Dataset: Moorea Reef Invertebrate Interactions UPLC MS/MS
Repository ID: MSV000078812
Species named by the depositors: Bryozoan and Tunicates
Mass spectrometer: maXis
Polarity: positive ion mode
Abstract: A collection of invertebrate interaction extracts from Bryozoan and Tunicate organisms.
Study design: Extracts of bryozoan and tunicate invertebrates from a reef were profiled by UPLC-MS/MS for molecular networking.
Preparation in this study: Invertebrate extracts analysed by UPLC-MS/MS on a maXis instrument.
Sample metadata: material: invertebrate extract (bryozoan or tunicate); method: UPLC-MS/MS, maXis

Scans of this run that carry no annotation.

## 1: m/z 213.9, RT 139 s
134.0 999
135.0 582
116.0 484
143.5 427
125.0 319
125.5 299
143.0 299
153.0 299
164.0 293
138.0 283

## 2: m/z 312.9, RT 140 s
276.9 999
294.9 932
312.9 486
286.9 357
262.9 318
185.1 296
278.9 296
180.1 285
299.9 285
69.4 279

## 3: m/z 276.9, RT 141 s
234.9 999
230.9 585
167.9 576
240.0 468
118.6 459
238.4 459
217.9 450
208.4 441
253.0 432
219.9 423

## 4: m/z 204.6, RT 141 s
185.0 999
134.0 955
175.0 663
162.0 452
174.9 438
144.0 401
155.4 394
57.9 387
141.0 379
167.0 372

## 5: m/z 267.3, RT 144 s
134.9 999
131.0 761
133.0 534
157.0 524
235.1 514
146.9 485
212.9 435
253.0 435
45.4 425
161.0 425

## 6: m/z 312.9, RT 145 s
294.9 999
258.9 640
276.9 509
153.9 424
312.9 424
200.7 359
309.4 359
189.5 340
248.9 333
149.0 320

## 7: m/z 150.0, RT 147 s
134.9 999
65.1 302
125.0 289
125.0 263
98.3 243
138.9 237
79.1 39
119.9 39

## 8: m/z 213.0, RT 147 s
134.0 999
143.0 842
157.0 649
139.0 581
145.4 477
134.9 470
152.0 462
174.0 447
212.9 440
89.0 425

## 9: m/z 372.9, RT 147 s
354.9 999
356.9 814
145.0 495
307.4 479
222.9 462
298.9 437
254.8 420
304.9 395
330.9 378
372.9 378

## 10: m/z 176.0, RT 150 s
157.0 999
139.0 337
159.0 316
155.0 274
126.1 229
120.0 222
86.0 194
176.0 187
76.3 184
153.0 180

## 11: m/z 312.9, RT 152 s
276.9 999
294.9 637
296.9 523
277.9 471
295.9 466
312.9 357
152.9 321
185.9 321
293.9 316
196.9 305

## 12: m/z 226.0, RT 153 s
157.0 999
175.0 977
185.0 923
200.9 640
173.9 576
192.4 521
123.0 489
96.7 456
131.0 456
171.0 456

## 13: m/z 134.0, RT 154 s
107.0 999
134.0 888
117.9 714
125.0 714
116.0 698
116.9 698
48.6 619
134.0 571
114.1 79

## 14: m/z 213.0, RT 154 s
143.0 999
134.0 611
125.0 553
175.0 370
159.0 348
99.0 290
89.0 263
144.0 259
170.9 259
107.0 254

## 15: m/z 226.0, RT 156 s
175.0 999
185.0 880
138.9 507
55.5 436
200.9 428
68.9 420
157.0 373
103.4 357
141.0 357
153.1 357

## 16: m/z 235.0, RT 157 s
235.0 999
216.9 473
198.9 434
151.0 270
117.1 235
169.0 231
116.0 192
134.9 188
192.9 188
121.1 185

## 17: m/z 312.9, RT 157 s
294.9 999
312.9 712
296.9 646
276.9 546
258.9 469
239.9 403
270.4 298
249.9 270
289.9 248
204.9 243

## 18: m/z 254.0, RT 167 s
198.9 999
235.0 929
216.9 388
203.9 272
215.7 260
195.9 248
235.9 244
200.9 235
219.9 235
233.4 231

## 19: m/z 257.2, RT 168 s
234.9 999
185.9 846
200.9 702
170.0 504
239.0 450
251.9 450
131.0 441
139.9 441
236.9 432
250.4 423

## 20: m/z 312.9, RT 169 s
294.9 999
258.9 627
312.9 476
276.9 389
300.9 277
268.9 272
225.4 234
252.3 225
295.9 221
207.9 216

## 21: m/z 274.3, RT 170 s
235.0 999
198.9 808
216.9 602
153.0 587
229.9 458
158.9 381
134.9 366
244.9 359
252.9 359
159.1 343

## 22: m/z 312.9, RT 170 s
294.9 999
258.9 718
295.9 696
277.9 496
296.9 474
269.9 451
294.9 444
309.9 407
285.1 385
278.9 377

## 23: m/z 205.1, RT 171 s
121.0 999
185.9 571
118.1 523
177.0 485
144.4 476
157.0 447
139.0 438
145.0 438
194.9 438
150.0 428

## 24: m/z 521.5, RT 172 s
498.5 999
395.5 850
480.5 850
339.5 826
460.5 743
392.3 636
274.6 611
424.5 578
442.5 528
388.9 520

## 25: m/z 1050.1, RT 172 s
129.1 999
857.1 362
944.0 327
890.6 240
135.1 234
130.9 228
286.2 222
829.9 216
532.4 169
1006.0 169

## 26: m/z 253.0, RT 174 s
234.9 999
216.9 576
198.9 458
253.0 326
236.0 181
183.9 164
216.4 154
221.9 142
95.0 140
185.9 140

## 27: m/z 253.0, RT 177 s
235.0 999
198.9 552
216.9 410
253.0 230
200.9 227
237.0 176
218.9 165
135.0 139
98.0 137
208.9 127

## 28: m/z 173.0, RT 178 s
157.0 999
139.0 704
143.5 406
134.9 338
171.0 322
116.9 259
116.0 255
55.0 239
129.0 227
137.9 219

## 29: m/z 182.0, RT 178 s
143.0 999
116.9 723
134.0 691
138.8 638
152.9 595
77.8 584
100.9 584
121.0 542
138.0 510
155.0 500

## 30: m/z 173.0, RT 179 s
139.0 999
157.0 988
134.9 946
134.0 899
143.0 708
107.0 550
116.0 502
173.0 328
146.9 317
109.0 312
